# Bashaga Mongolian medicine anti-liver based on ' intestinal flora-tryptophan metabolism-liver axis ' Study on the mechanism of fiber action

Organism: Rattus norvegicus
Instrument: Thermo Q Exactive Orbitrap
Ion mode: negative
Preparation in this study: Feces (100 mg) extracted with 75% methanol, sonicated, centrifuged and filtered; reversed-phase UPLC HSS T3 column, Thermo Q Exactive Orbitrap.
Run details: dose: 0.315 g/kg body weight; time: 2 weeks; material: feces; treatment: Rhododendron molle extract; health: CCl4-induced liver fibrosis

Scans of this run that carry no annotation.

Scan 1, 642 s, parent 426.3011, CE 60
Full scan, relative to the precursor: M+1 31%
++++ (>50%):
99.924,92.341,116.927,115.919
+++ (15-50%):
77.473,192.263,82.218,74.141,103.178

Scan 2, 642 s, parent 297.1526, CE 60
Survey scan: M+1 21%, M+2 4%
++++ (>50%):
183.011
+++ (15-50%):
119.049
++ (4-15%):
79.956
+ (<4%):
297.153

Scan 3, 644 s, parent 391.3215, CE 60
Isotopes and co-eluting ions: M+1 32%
++++ (>50%):
92.343,140.084,176.391,278.980,185.215,68.766,60.670,66.826

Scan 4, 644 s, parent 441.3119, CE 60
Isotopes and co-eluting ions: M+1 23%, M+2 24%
++++ (>50%):
437.760,321.213,116.049,438.685,127.887,245.309,136.117,96.959,60.054,82.990

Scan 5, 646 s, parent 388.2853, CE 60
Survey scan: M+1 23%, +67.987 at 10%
++++ (>50%):
61.987,243.901,173.847,183.990,76.999

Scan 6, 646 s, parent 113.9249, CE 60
++++ (>50%):
97.930
+++ (15-50%):
113.925

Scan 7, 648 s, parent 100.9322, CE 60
++++ (>50%):
99.924
++ (4-15%):
100.932,100.924
+ (<4%):
100.959

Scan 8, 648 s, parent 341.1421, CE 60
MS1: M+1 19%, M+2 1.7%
++++ (>50%):
116.927,99.924
+++ (15-50%):
115.919
++ (4-15%):
117.927,100.924,100.932

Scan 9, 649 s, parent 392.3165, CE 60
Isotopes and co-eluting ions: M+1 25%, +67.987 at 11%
++++ (>50%):
92.343
+++ (15-50%):
130.086,298.536,103.189,142.853,130.527,53.878,55.791,57.486

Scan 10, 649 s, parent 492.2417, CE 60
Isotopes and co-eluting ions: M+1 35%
++++ (>50%):
99.924,115.919
+++ (15-50%):
96.959,100.932,78.957
++ (4-15%):
116.927,208.156,61.987,230.139

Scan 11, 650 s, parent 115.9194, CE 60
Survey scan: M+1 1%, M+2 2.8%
++++ (>50%):
99.924
++ (4-15%):
115.919,100.924

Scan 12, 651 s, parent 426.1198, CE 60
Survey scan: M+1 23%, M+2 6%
++++ (>50%):
116.927,99.924
+++ (15-50%):
115.919
++ (4-15%):
100.932,100.925
+ (<4%):
117.927,61.987

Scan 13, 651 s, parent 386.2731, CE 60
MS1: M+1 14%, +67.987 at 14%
++++ (>50%):
99.924,116.927,367.104,140.865

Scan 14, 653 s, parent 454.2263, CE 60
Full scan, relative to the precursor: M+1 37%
++++ (>50%):
99.924,115.919
++ (4-15%):
116.927,131.999

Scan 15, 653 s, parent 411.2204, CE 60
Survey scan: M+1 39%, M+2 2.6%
++++ (>50%):
116.927,99.924
++ (4-15%):
61.987,117.928,115.919,67.891,97.079

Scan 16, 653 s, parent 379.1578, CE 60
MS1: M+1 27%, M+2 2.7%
++++ (>50%):
99.924,116.927
+++ (15-50%):
115.919
++ (4-15%):
117.927,100.924,100.932

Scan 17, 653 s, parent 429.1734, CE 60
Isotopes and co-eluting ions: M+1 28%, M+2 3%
++++ (>50%):
99.924,116.927
+++ (15-50%):
115.919
++ (4-15%):
100.924

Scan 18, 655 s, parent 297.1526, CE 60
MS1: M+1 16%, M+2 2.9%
++++ (>50%):
183.011
+++ (15-50%):
119.049,79.956
++ (4-15%):
184.016

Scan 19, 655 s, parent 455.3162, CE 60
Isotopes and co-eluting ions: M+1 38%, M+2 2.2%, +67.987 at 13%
++++ (>50%):
99.924,115.919
+++ (15-50%):
116.927,163.075
++ (4-15%):
326.143,281.151,100.932,167.009

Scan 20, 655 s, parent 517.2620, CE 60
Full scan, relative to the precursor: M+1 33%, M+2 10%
++++ (>50%):
99.924
+++ (15-50%):
116.927,115.919
++ (4-15%):
119.993,490.870,332.850,262.792,159.997,55.890,67.056

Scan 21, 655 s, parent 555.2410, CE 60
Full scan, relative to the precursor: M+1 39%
++++ (>50%):
99.924
+++ (15-50%):
115.919,116.927
++ (4-15%):
493.505,505.437,61.987,81.994,88.918

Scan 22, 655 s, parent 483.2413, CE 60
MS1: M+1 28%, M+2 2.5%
++++ (>50%):
99.924,116.927
+++ (15-50%):
115.919
++ (4-15%):
174.124,79.952,242.169,111.133,100.925,68.015

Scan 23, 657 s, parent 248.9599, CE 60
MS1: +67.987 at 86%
++++ (>50%):
99.925,234.044,200.227,70.936

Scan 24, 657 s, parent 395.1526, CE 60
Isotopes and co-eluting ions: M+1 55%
++++ (>50%):
115.919,99.924
+++ (15-50%):
100.932
++ (4-15%):
132.018

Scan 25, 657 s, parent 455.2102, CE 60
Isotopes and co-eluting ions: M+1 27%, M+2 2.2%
++++ (>50%):
99.924,115.919
+++ (15-50%):
116.927,100.932,71.012
++ (4-15%):
100.925
+ (<4%):
384.182,163.076

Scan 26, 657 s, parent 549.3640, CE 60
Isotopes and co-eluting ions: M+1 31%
++++ (>50%):
92.345
+++ (15-50%):
108.615,533.296,181.104,100.359,142.335,125.574,66.786,64.788,81.201,54.369,53.604,50.129

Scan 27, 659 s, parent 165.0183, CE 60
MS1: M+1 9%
++++ (>50%):
92.340,92.345
+++ (15-50%):
111.135,124.209,109.162,61.987,120.729,58.920,52.177

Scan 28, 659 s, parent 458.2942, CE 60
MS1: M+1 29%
++++ (>50%):
61.987
++ (4-15%):
388.029,332.049,296.822

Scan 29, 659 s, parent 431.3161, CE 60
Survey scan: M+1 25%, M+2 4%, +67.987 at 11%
++++ (>50%):
107.049,135.044
+++ (15-50%):
122.036
++ (4-15%):
177.902,431.321,108.053,109.028,157.905,133.885,316.758

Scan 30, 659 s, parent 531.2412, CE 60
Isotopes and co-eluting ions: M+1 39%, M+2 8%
++++ (>50%):
99.924
++ (4-15%):
116.927,115.919,521.012,135.044,61.987,495.059,99.110,280.055,528.504,192.085,314.979

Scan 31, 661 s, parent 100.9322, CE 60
++++ (>50%):
99.924
++ (4-15%):
100.932,100.924
+ (<4%):
100.959

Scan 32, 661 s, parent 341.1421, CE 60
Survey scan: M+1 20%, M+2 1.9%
++++ (>50%):
116.927,99.924
+++ (15-50%):
115.919
++ (4-15%):
117.927,100.932
+ (<4%):
100.924

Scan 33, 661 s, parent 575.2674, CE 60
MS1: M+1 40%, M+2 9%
++++ (>50%):
99.924
+++ (15-50%):
116.927,61.987,115.919
++ (4-15%):
100.932,258.291,100.925,504.440,259.039,351.006
+ (<4%):
72.882

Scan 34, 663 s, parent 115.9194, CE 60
++++ (>50%):
99.924
++ (4-15%):
115.919,100.924

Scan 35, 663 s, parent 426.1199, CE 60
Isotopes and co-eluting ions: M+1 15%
++++ (>50%):
99.924,116.927
+++ (15-50%):
237.069,318.775,366.391,232.200,115.919,61.987,69.910

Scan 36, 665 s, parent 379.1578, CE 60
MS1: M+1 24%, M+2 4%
++++ (>50%):
99.924,116.927
+++ (15-50%):
115.919
++ (4-15%):
117.927,100.924,100.932

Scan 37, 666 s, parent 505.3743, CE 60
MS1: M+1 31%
++++ (>50%):
92.344,92.339
+++ (15-50%):
275.721,111.305,213.801,257.421,63.688

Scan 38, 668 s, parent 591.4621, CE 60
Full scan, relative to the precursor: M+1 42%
++++ (>50%):
450.229,90.968,294.328,82.109,163.115,317.678,74.878

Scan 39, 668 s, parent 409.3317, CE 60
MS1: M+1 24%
++++ (>50%):
73.028
+++ (15-50%):
99.924,161.168,71.968

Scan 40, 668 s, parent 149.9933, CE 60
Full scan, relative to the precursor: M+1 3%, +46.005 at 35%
++++ (>50%):
118.898
+++ (15-50%):
92.340,110.620,58.426,92.345,76.405
++ (4-15%):
59.608,59.287

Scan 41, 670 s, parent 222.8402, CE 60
++++ (>50%):
99.924
++ (4-15%):
214.866,67.567,77.586,145.274,66.808,54.259,63.886

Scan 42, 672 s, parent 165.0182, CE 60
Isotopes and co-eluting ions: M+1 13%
++++ (>50%):
92.341,142.934,56.904,65.608,94.702,110.134,97.278

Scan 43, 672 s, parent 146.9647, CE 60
++++ (>50%):
61.987

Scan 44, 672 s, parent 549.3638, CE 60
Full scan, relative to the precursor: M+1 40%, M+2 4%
++++ (>50%):
137.112,61.987,74.014,280.927

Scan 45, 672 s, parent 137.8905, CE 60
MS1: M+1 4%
++++ (>50%):
99.924
+++ (15-50%):
93.033,100.924
++ (4-15%):
101.922,137.890,119.001

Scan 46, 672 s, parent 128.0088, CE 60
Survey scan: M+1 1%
++++ (>50%):
57.907,92.344,58.199,67.776,55.256,71.110

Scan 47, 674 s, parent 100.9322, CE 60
++++ (>50%):
99.924
++ (4-15%):
100.924,100.932
+ (<4%):
100.959

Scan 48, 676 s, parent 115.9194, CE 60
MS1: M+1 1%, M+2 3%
++++ (>50%):
99.924
++ (4-15%):
115.919,100.924

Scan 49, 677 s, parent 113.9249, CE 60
++++ (>50%):
97.930
+++ (15-50%):
113.925

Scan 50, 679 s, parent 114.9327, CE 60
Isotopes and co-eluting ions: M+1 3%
++++ (>50%):
99.924
+ (<4%):
97.930

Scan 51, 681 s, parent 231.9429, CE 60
++++ (>50%):
61.987
++ (4-15%):
99.924

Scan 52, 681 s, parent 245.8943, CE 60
++++ (>50%):
61.987
++ (4-15%):
92.341
+ (<4%):
103.003,223.346,98.580,98.383,89.414,79.273,118.253

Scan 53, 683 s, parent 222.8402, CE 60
++++ (>50%):
99.924
++ (4-15%):
61.987,158.166,90.608,63.520,82.791,68.176,64.326,63.530,53.754

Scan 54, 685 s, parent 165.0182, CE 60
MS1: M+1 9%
++++ (>50%):
122.226,65.471,137.018,131.138,76.783,87.453,66.734,55.156,79.835,51.977

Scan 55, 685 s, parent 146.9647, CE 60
++++ (>50%):
61.987

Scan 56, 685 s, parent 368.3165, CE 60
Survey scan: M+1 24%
++++ (>50%):
130.086,61.987
+++ (15-50%):
168.868,349.747,83.880,52.972

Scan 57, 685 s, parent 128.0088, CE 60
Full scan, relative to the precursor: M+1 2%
++++ (>50%):
56.582,51.063,84.179,72.357,51.070

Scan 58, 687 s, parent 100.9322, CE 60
++++ (>50%):
99.924
++ (4-15%):
100.924,100.932
+ (<4%):
100.960

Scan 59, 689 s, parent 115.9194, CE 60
++++ (>50%):
99.924
++ (4-15%):
115.919,100.924

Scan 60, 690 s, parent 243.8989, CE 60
++++ (>50%):
61.987
